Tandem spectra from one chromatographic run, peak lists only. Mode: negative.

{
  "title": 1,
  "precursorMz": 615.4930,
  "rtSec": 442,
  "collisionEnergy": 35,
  "ions": [[203.0384,100],[348.9555,79],[96.0311,78],[384.2796,76]]
}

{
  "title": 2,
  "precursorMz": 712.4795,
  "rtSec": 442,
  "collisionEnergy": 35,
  "ions": [[304.9147,100],[104.1067,77],[218.1790,74],[427.1115,74],[557.3163,70],[327.6762,66]]
}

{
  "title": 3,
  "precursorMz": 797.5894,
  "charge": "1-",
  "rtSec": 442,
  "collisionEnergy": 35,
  "ions": [[754.5793,100],[516.9115,34],[681.6526,32],[392.1865,31],[405.4992,28],[453.0643,28],[431.0882,27],[254.9751,26],[278.0801,25],[138.0009,23],[117.8736,20],[113.9355,17]]
}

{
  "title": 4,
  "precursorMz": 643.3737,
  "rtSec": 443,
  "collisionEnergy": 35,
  "ions": [[597.3686,100],[465.2722,97],[507.3198,92],[464.2775,31],[174.9555,27],[463.2725,24],[225.2748,24],[323.0561,24],[278.7079,23],[427.4318,23],[161.8291,23],[309.7262,21],[81.0415,20],[100.9634,19]]
}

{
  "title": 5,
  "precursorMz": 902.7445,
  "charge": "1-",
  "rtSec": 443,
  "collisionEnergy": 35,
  "ions": [[902.7445,100],[216.0726,5],[488.9973,4],[894.2672,4],[524.7450,4],[210.2480,4],[446.2328,4],[251.8667,4],[96.9594,4],[119.9105,3],[184.9902,3],[124.1546,3],[122.8654,3],[119.8641,2],[95.0795,2],[97.9089,2]]
}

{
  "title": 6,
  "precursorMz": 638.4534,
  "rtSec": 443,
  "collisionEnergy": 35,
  "ions": [[638.4548,100],[546.6486,50],[195.2339,44],[152.8579,42],[229.9708,40],[186.1645,38]]
}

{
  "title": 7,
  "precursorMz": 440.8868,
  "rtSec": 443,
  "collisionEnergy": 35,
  "ions": [[304.9126,100],[174.9552,75],[146.9603,35],[193.9794,8],[82.9002,8],[117.9156,8],[148.8249,7],[164.0519,7],[146.0096,6]]
}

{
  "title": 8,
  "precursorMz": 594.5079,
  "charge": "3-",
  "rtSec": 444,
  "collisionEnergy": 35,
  "ions": [[173.4108,100],[173.4011,95],[624.7841,17],[945.7904,16],[548.5057,16],[341.4178,15],[1416.3562,15],[819.1047,15],[308.0943,15],[322.9037,14],[1582.5004,14],[402.0796,14],[332.0437,14],[608.1600,13],[348.7630,13],[491.3696,13],[228.1190,13],[225.7800,12]]
}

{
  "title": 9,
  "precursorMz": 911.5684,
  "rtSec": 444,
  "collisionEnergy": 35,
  "ions": [[112.9851,100],[834.3751,59],[628.7122,54],[389.9045,53],[522.6163,50],[465.3515,44],[173.9833,44],[531.0815,43],[369.1346,41],[205.8682,39],[153.1772,38],[219.7807,38],[180.9721,37],[153.0155,37],[119.1320,33],[154.9841,32],[143.1039,32],[127.9873,29]]
}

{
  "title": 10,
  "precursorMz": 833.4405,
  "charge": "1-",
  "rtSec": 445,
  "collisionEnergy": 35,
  "ions": [[833.4407,100],[126.9043,20],[787.6299,18],[544.4826,10],[562.4927,9],[787.4462,7],[655.3403,5],[252.2228,5],[304.0120,4],[174.9898,4],[153.0113,3],[144.9906,3],[134.1191,3],[126.9088,3],[95.0357,3],[99.8840,2],[93.1094,2]]
}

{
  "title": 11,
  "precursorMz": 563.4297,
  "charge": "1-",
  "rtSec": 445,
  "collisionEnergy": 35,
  "ions": [[563.4300,100],[100.9329,25],[158.9747,22],[112.9851,22],[126.0172,18],[314.9869,18],[258.3241,17],[224.1212,17],[125.1429,16],[432.1003,16]]
}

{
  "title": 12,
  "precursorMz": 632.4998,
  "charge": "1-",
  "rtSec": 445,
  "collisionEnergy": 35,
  "ions": [[587.4973,100],[202.9297,23],[92.1253,19],[237.7342,18],[176.7857,18],[629.7441,17],[77.9420,16],[237.2840,16]]
}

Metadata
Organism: Homo sapiens
Acquired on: Obitrap ID-X Tribrid
This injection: method: HILIC, negative ESI, metabolomics; clinical group: deceased body donor; time: 834 days post-mortem; material: tibial bone; decomposition stage: Skeletonised
Title: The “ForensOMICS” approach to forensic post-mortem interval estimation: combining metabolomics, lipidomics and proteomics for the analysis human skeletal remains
